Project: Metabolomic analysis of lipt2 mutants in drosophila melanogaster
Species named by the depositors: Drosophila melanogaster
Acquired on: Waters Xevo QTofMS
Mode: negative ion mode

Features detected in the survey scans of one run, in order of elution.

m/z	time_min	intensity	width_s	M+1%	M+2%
591.280	15.08	3.6e2	4	45	-
732.499	15.08	3.1e1	5	-	-
142.023	15.08	2.4e1	8	-	-
506.345	15.08	1.5e1	3	-	-
809.516	15.09	1.9e1	4	-	-
833.523	15.10	2.8e2	4	52	-
719.490	15.10	1.7e2	3	-	-
759.517	15.10	3.9e1	6	-	-
758.501	15.12	1.7e2	3	-	-
340.339	15.13	1.6e1	4	-	-
745.506	15.14	4.5e2	4	45	12
200.859	15.14	3.0e2	11	22	-
230.870	15.14	2.9e2	11	-	-
859.539	15.14	2.3e2	4	48	17
161.914	15.14	8.2e1	9	13	-
784.512	15.15	1.1e2	4	73	-
771.522	15.16	5.4e2	3	52	-
496.310	15.16	9.4e1	4	-	-
522.324	15.16	9.2e1	4	36	-
100.934	15.17	1.8e3	4	12	4
130.944	15.17	1.5e3	4	14	4
459.328	15.17	2.5e2	4	30	-
98.940	15.17	1.0e2	4	-	-
128.950	15.17	9.0e1	5	-	-
199.171	15.17	5.9e1	13	-	-
699.482	15.17	5.4e1	2	-	-
505.334	15.17	4.6e1	4	-	-
461.343	15.17	1.9e1	4	-	-
480.359	15.19	3.4e1	4	-	-
831.432	15.20	2.9e1	4	41	-
835.531	15.23	4.7e1	4	-	-
541.416	15.23	3.3e1	3	-	-
721.490	15.23	2.3e1	4	-	-
747.521	15.26	7.2e1	2	-	-
735.494	15.26	1.8e1	6	-	-
197.003	15.26	1.8e1	6	-	-
861.554	15.27	4.2e1	5	-	-
786.527	15.28	1.9e2	5	44	-
98.943	15.28	1.8e1	6	-	-
281.248	15.30	3.3e1	14	-	-
248.961	15.30	1.6e1	10	-	-
279.235	15.33	6.5e1	12	-	-
199.173	15.33	3.7e1	9	-	-
812.548	15.33	3.3e1	4	-	-
142.021	15.33	2.4e1	18	-	-
507.350	15.34	6.5e1	5	44	-
710.474	15.34	5.8e1	4	-	-
367.354	15.34	4.5e1	4	-	-
798.531	15.34	4.1e1	3	-	-
256.238	15.34	2.5e1	10	-	-
631.491	15.34	2.3e1	4	-	-
505.343	15.34	2.2e1	8	-	-
491.359	15.35	2.7e1	13	-	-
700.499	15.35	2.0e1	8	-	-
660.464	15.36	9.1e1	4	47	-
748.517	15.37	1.3e2	4	40	-
762.532	15.37	1.2e2	3	-	-
736.497	15.38	9.8e1	5	57	-
686.481	15.41	3.3e2	4	42	13
788.547	15.41	2.5e2	3	46	14
774.533	15.41	2.3e2	4	50	-
754.471	15.41	2.3e1	5	-	-
699.480	15.43	3.1e1	6	-	-
842.515	15.43	1.7e1	4	-	-
712.494	15.47	5.6e2	4	51	13
800.550	15.47	1.9e2	4	50	16
814.564	15.48	2.2e2	4	49	-
199.169	15.48	4.1e1	13	-	-
780.476	15.50	2.5e1	5	-	-
868.539	15.50	2.5e1	4	-	-
279.231	15.51	4.1e1	8	-	-
738.506	15.52	5.7e2	6	69	20
840.578	15.54	2.8e2	3	43	-
826.560	15.54	1.9e2	3	51	-
738.511	15.55	8.4e2	5	47	14
659.509	15.57	1.9e1	5	-	-
807.490	15.57	1.7e1	5	-	-
523.436	15.58	2.8e2	4	34	-
100.934	15.58	2.5e2	4	13	-
509.418	15.58	1.5e2	3	30	-
131.943	15.58	3.0e1	4	-	-
130.943	15.59	1.9e2	4	-	-
99.007	15.59	1.9e1	4	-	-
465.353	15.59	1.9e1	3	-	-
688.491	15.62	2.9e2	4	45	-
281.251	15.62	2.1e1	11	-	-
776.548	15.63	1.6e2	4	37	-
790.562	15.63	1.5e2	4	-	-
142.017	15.63	3.4e1	4	-	-
571.457	15.65	4.3e1	6	-	-
99.003	15.65	1.6e1	3	-	-
142.022	15.66	2.5e1	13	-	-
714.509	15.68	4.4e2	5	47	10
782.496	15.68	2.8e1	5	-	-
818.584	15.68	2.7e1	6	-	-
816.579	15.69	1.9e2	5	-	-
802.568	15.69	1.6e2	4	52	18
802.558	15.70	1.8e2	5	45	16
597.477	15.70	2.3e1	4	-	-
255.234	15.71	8.1e1	13	-	-
740.524	15.75	6.3e2	4	44	12
842.592	15.75	1.1e2	4	60	-
828.571	15.75	9.6e1	5	52	-
113.987	15.78	1.6e1	9	-	-
223.020	15.79	1.5e1	4	-	-
728.517	15.82	1.6e1	5	-	-
279.233	15.83	5.6e1	16	-	-
669.534	15.83	1.9e1	6	-	-
199.170	15.84	4.4e1	12	-	-
89.024	15.84	3.6e1	16	-	-
698.519	15.84	3.3e1	5	-	-
714.535	15.84	1.7e1	8	-	-
697.522	15.85	3.7e1	7	-	-
194.986	15.86	1.7e1	6	-	-
197.010	15.86	1.6e1	4	-	-
459.336	15.87	4.1e1	4	-	-
142.018	15.87	2.6e1	11	-	-
256.236	15.89	2.8e1	7	-	-
479.355	15.89	1.7e1	8	-	-
281.247	15.92	3.2e1	7	-	-
716.525	15.94	1.1e2	6	51	-
818.601	15.94	5.0e1	4	-	-
805.580	15.94	2.7e1	5	-	-
819.590	15.96	1.7e1	6	-	-
119.034	15.98	3.1e1	12	-	-
128.951	15.99	1.5e1	6	-	-
742.544	16.00	1.3e2	6	57	15
256.241	16.00	2.4e1	8	-	-
683.548	16.03	2.6e1	8	-	-
831.589	16.03	1.8e1	8	-	-
830.603	16.04	2.3e1	7	-	-
712.548	16.06	1.8e1	3	-	-
98.940	16.07	1.5e1	8	-	-
284.270	16.08	4.4e1	26	-	-
711.535	16.10	3.2e1	5	-	-
255.232	16.11	1.5e2	22	-	-
101.933	16.11	3.1e1	15	-	-
255.234	16.14	1.7e2	38	-	-
131.945	16.14	3.4e1	20	-	-
637.513	16.14	2.0e1	4	-	-
651.524	16.14	1.8e1	4	-	-
652.539	16.15	1.6e1	3	-	-
505.338	16.17	1.7e1	20	-	-
197.008	16.17	1.5e1	8	-	-
180.974	16.19	2.6e1	27	-	-
316.956	16.20	2.0e1	12	-	-
248.962	16.21	3.1e1	8	-	-
209.006	16.21	1.9e1	16	-	-
256.241	16.22	3.3e1	6	-	-
459.325	16.24	2.9e1	19	-	-
351.257	16.24	1.5e1	6	-	-
89.024	16.25	3.3e1	17	-	-
280.237	16.25	1.8e1	22	-	-
262.973	16.25	1.7e1	4	-	-
128.004	16.26	1.9e1	12	-	-
223.019	16.26	1.6e1	9	-	-
697.559	16.27	1.7e1	6	-	-
279.238	16.28	6.5e1	8	-	-
199.171	16.29	5.0e1	29	-	-
279.233	16.31	7.1e1	39	-	-
256.237	16.34	3.7e1	25	-	-
316.952	16.34	1.7e1	25	-	-
199.169	16.40	5.2e1	22	-	-
208.999	16.41	1.6e1	4	-	-
284.269	16.42	5.6e1	25	-	-
527.448	16.44	8.6e1	6	38	-
248.966	16.44	4.2e1	15	-	-
101.934	16.46	2.8e1	19	-	-
281.250	16.47	3.8e1	25	-	-
91.002	16.47	1.9e1	5	-	-
223.020	16.48	2.0e1	9	-	-
131.943	16.50	3.5e1	16	-	-
438.948	16.55	1.5e1	14	-	-
284.267	16.56	4.2e1	6	-	-
99.007	16.56	2.7e1	51	-	-
234.983	16.57	1.7e1	7	-	-
180.969	16.59	2.0e1	8	-	-
113.986	16.59	1.6e1	6	-	-
283.264	16.62	2.3e2	42	-	-
459.329	16.62	3.0e1	12	37	-
200.859	16.63	1.5e1	2	-	-
112.985	16.64	3.7e2	71	-	-
279.231	16.64	6.7e1	5	-	-
89.024	16.67	2.8e1	11	-	-
119.034	16.68	5.1e1	7	-	-
100.933	16.69	4.6e2	6	-	-
130.944	16.69	3.8e2	42	13	-
125.043	16.69	4.6e1	3	-	-
194.988	16.69	3.1e1	6	-	-
116.973	16.69	1.9e1	6	-	-
98.938	16.69	1.7e1	3	-	-
141.015	16.70	4.4e3	4	-	-
127.000	16.70	1.4e3	4	4	-
223.020	16.70	3.8e2	3	-	-
59.014	16.70	3.8e2	6	4	-
305.025	16.70	3.5e2	3	13	-
141.226	16.70	3.3e2	3	-	-
142.023	16.70	2.8e2	3	-	-
291.008	16.70	2.0e2	3	-	-
209.004	16.70	1.8e2	3	-	-
